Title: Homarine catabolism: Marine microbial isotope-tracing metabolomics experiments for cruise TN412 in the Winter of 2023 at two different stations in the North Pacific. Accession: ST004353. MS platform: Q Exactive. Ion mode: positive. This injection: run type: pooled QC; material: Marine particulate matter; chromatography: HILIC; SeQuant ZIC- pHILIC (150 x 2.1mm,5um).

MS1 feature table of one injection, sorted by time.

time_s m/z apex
159 139.018 3.4e4
160 319.055 3.0e4
160 136.062 2.9e4
161 112.087 1.8e5
161 153.077 3.8e4
161 149.082 3.7e4
161 167.093 3.7e4
161 154.098 3.4e4
161 100.051 2.8e4
162 150.027 3.6e4
162 242.223 3.4e4
162 373.036 3.2e4
162 102.128 3.1e4
162 340.268 2.9e4
164 112.050 4.5e4
164 124.097 4.3e4
164 112.062 3.1e4
166 97.040 5.5e4
167 257.153 3.8e4
167 124.053 3.5e4
169 107.071 5.7e4
169 158.154 3.8e4
169 88.051 3.2e4
170 91.051 4.2e4
171 229.107 3.1e4
172 473.198 1.9e5
172 112.421 4.8e4
172 228.232 4.2e4
172 136.062 3.3e4
173 85.077 2.7e5
174 97.040 1.5e5
174 436.343 2.9e4
175 260.113 7.7e4
175 355.368 3.3e4
176 355.934 1.1e5
177 231.251 3.6e4
177 215.088 3.0e4
177 95.044 2.9e4
178 146.980 3.0e5
179 353.936 2.1e5
179 69.045 9.3e4
180 112.421 5.1e4
181 103.956 3.5e4
182 213.094 3.6e4
182 99.092 3.1e4
182 366.373 3.0e4
183 151.087 3.5e4
183 132.102 3.0e4
184 139.123 3.5e4
184 141.113 2.9e4
186 285.200 3.3e4
187 149.100 1.1e5
187 279.159 3.8e4
187 239.149 3.7e4
187 199.181 2.9e4
187 215.164 2.9e4
189 112.087 2.0e5
189 137.082 9.2e4
189 128.082 7.7e4
189 181.107 6.6e4
189 115.087 3.4e4
190 128.071 3.1e4
193 230.248 2.1e5
193 112.076 8.7e4
194 166.061 3.5e4
195 366.373 3.1e4
196 112.076 6.0e4
196 112.421 4.9e4
196 112.050 3.4e4
196 164.136 3.1e4
196 107.061 3.0e4
197 82.538 3.2e4
198 340.268 4.1e4
198 145.986 4.0e4
198 139.050 3.2e4
199 113.110 2.4e5
199 280.175 1.3e5
199 81.045 1.2e5
199 155.118 6.7e4
199 256.059 5.0e4
199 152.047 3.1e4
200 235.118 2.0e5
200 257.100 6.4e4
200 155.070 5.3e4
200 112.175 4.1e4
201 112.051 3.6e4
201 93.045 3.0e4
202 252.144 1.9e5
203 233.186 3.0e4
204 173.081 2.3e5
204 112.421 4.7e4
204 226.053 2.9e4
205 111.044 3.7e4
206 474.201 3.3e4
208 128.071 2.9e4
208 107.967 2.9e4
209 112.050 3.6e4
210 110.061 3.0e4
212 151.116 3.1e4
213 124.112 3.8e4
213 318.028 3.5e4
215 106.087 2.5e5
216 112.051 4.4e4
217 116.071 1.9e5
217 111.805 6.3e4
217 112.421 5.0e4
217 157.097 4.5e4
217 151.087 3.0e4
217 123.117 2.9e4
218 156.063 5.2e4
218 112.175 4.2e4
218 268.147 3.7e4
218 141.113 3.1e4
219 81.045 1.2e5
219 264.108 3.5e4
219 215.088 3.0e4
220 74.061 2.3e5
220 231.123 2.8e4
221 294.952 2.1e5
221 160.097 7.8e4
221 135.085 3.3e4
222 62.061 1.3e5
222 112.421 4.6e4
223 267.144 2.3e5
223 249.133 1.1e5
223 99.045 6.1e4
224 120.972 3.9e4
226 164.136 3.0e4
227 61.040 2.3e5
229 253.113 4.0e4
229 316.285 3.0e4
229 112.421 5.0e4
229 354.099 3.4e4
229 355.368 3.2e4
230 506.040 3.2e4
231 88.051 3.6e4
231 257.151 3.4e4
232 172.097 5.5e4
232 112.175 3.1e4
232 445.165 2.8e4
234 178.072 3.5e4
235 474.201 3.6e4
236 73.077 1.9e5
236 420.146 3.6e4
236 139.098 3.1e4
237 189.123 5.3e4
237 384.358 4.6e4
237 125.090 3.0e4
237 415.212 2.9e4
238 252.109 2.4e5
238 67.055 7.7e4
238 112.421 5.6e4
238 145.097 3.9e4
238 329.280 3.3e4
238 84.081 2.8e4
239 203.139 4.2e4
239 111.044 3.4e4
240 220.133 9.3e4
240 132.102 8.8e4
240 128.071 4.4e4
240 136.062 8.3e4
240 141.113 3.2e4
240 215.088 3.1e4
240 362.023 2.9e4
241 155.034 7.1e4
242 61.040 2.0e5
242 106.066 3.7e4
242 334.311 2.9e4
243 112.051 3.6e4
243 366.373 3.5e4
243 159.030 3.3e4
243 233.150 3.2e4
244 140.082 6.8e4
245 112.087 1.1e5
245 108.056 4.3e4
245 154.107 3.2e4
246 85.077 2.2e5
246 137.081 1.0e5
246 216.171 4.4e4
247 365.207 4.3e4
248 213.094 3.7e4
249 153.091 3.0e4
249 95.044 3.0e4
249 474.201 2.9e4
250 199.181 2.9e4
251 161.129 1.6e5
251 273.095 1.3e5
251 118.123 8.8e4
251 336.326 7.9e4
251 159.063 4.9e4
251 202.217 3.7e4
251 112.200 3.2e4
252 122.043 6.7e4
252 112.421 5.1e4
252 99.092 3.2e4
252 206.067 3.2e4
253 228.123 3.7e4
253 124.042 3.7e4
253 126.066 3.2e4
254 96.081 9.2e4
255 93.045 1.0e5
255 152.047 3.4e4
257 144.138 6.7e4
258 96.045 2.9e4
259 112.087 1.0e5
261 140.054 5.2e4
261 102.055 3.1e4
262 335.978 5.7e4
262 112.051 4.5e4
262 120.066 3.6e4
263 152.082 3.4e4
263 195.088 3.1e4
263 159.030 2.9e4
265 95.050 4.9e4
266 142.123 7.4e4
266 112.421 5.9e4
266 112.175 4.9e4
266 213.094 3.8e4
266 107.086 3.5e4
267 124.112 4.6e4
268 399.109 4.8e4
268 285.299 3.0e4
269 114.128 3.4e4
270 170.118 1.5e5
270 75.056 1.2e5
270 188.128 1.0e5
270 112.051 6.0e4
270 262.144 3.2e4
270 125.096 3.2e4
271 405.200 4.1e4
271 445.165 3.4e4
273 223.118 4.0e4
273 108.081 3.1e4
273 183.102 3.1e4
274 100.025 2.9e4
276 194.067 8.0e4
276 112.051 4.9e4
278 137.069 1.2e5
279 125.082 1.4e5
279 164.093 3.3e4
279 139.098 2.9e4
280 93.041 7.4e4
280 112.421 5.3e4
280 120.972 4.8e4
280 126.066 4.8e4
280 230.140 3.8e4
280 424.263 3.4e4
280 148.087 3.1e4
281 115.087 1.8e5
281 268.139 3.8e4
282 274.057 3.2e4
282 216.095 2.9e4
283 95.025 1.0e5
283 115.095 3.4e4
283 254.161 3.3e4
283 104.037 3.0e4
283 385.147 2.9e4
284 97.040 5.1e4
284 319.055 3.3e4
286 209.103 2.6e5
286 192.077 1.0e5
286 380.192 5.2e4
286 384.403 3.3e4
286 415.212 3.0e4
287 506.040 3.3e4
288 120.102 2.1e5
288 137.082 8.8e4
288 112.062 4.7e4
288 138.066 4.1e4
288 108.056 4.0e4
288 163.098 3.4e4
288 139.123 3.0e4
289 112.051 5.1e4
290 226.129 5.5e4
291 291.105 4.8e4
292 251.985 7.9e4
292 100.051 3.1e4
293 122.097 3.2e4
294 241.004 6.0e4
294 131.057 3.2e4
295 166.050 2.9e4
296 112.421 5.1e4
296 135.102 4.6e4
297 112.087 9.6e4
297 310.311 4.5e4
297 112.050 3.8e4
297 262.144 3.6e4
297 246.243 3.5e4
297 251.160 3.8e4
297 150.027 3.7e4
298 420.146 4.2e4
298 362.093 3.1e4
299 234.185 6.6e4
299 392.288 4.6e4
299 275.091 3.0e4
299 199.181 2.9e4
300 141.114 3.5e4
300 217.089 3.3e4
300 65.027 2.9e4
301 112.051 3.8e4
302 132.102 4.9e4
304 281.123 2.9e4
305 115.123 5.4e4
305 428.276 3.9e4
305 282.119 3.2e4
306 251.991 2.4e5
306 163.076 4.4e4
306 157.097 3.6e4
306 270.098 3.5e4
306 104.107 3.2e4
307 274.057 2.9e4
308 61.040 2.6e5
308 85.052 1.2e5
308 112.421 5.2e4
308 424.264 3.4e4
308 340.348 4.8e4
309 284.295 1.3e5
309 213.094 3.3e4
310 88.076 3.1e5
310 214.065 2.3e5
310 96.081 8.9e4
310 474.201 3.3e4
310 112.051 3.0e4
311 112.087 2.1e5
311 269.101 1.7e5
311 151.098 9.1e4
311 111.092 7.2e4
311 128.082 6.5e4
311 149.082 4.5e4
311 139.098 3.3e4
311 106.066 3.3e4
311 92.058 2.9e4
312 62.061 2.5e5
312 137.065 1.7e5
313 188.038 3.0e4
314 112.051 3.5e4
314 127.033 3.4e4
315 124.041 5.3e4
315 233.112 3.3e4
316 145.061 3.2e4
317 119.036 2.9e4
318 366.373 3.5e4
318 335.158 2.8e4
319 137.059 2.9e5
320 386.043 8.6e4
320 146.064 5.5e4
321 82.538 3.9e4
322 215.088 2.9e4
323 62.061 2.9e5
323 96.045 6.0e4
323 95.019 3.1e4
324 147.113 8.9e4
325 112.062 4.4e4
325 112.051 3.8e4
326 112.175 4.4e4
326 257.150 3.8e4
326 219.134 3.5e4
326 93.045 3.1e4
326 122.097 3.0e4
327 198.080 1.1e5
327 226.129 5.6e4
327 266.007 2.8e4
330 258.170 6.9e4
330 88.076 3.1e5
331 91.055 2.3e5
332 125.082 1.3e5
332 191.111 3.4e4
333 112.051 4.3e4
333 139.123 3.4e4
333 115.095 3.3e4
334 158.154 3.5e4
334 164.136 3.4e4
335 252.025 3.7e4
335 167.107 3.3e4
335 125.090 3.0e4
337 112.175 6.0e4
337 492.324 4.6e4
338 91.051 3.5e4
339 217.089 3.4e4
339 243.207 3.3e4
339 335.158 3.0e4
340 100.040 4.4e4
342 420.146 3.0e4
342 114.067 1.9e5
342 112.421 5.4e4
342 152.047 3.7e4
342 352.072 2.9e4
343 110.061 5.7e4
344 112.051 4.3e4
344 213.094 3.9e4
345 316.188 4.3e4
345 445.165 3.5e4
346 400.244 1.1e5
347 98.097 2.2e5
347 112.087 1.2e5
349 116.107 1.3e5
349 112.421 4.9e4
349 172.884 4.6e4
349 355.368 3.4e4
350 124.043 3.8e4
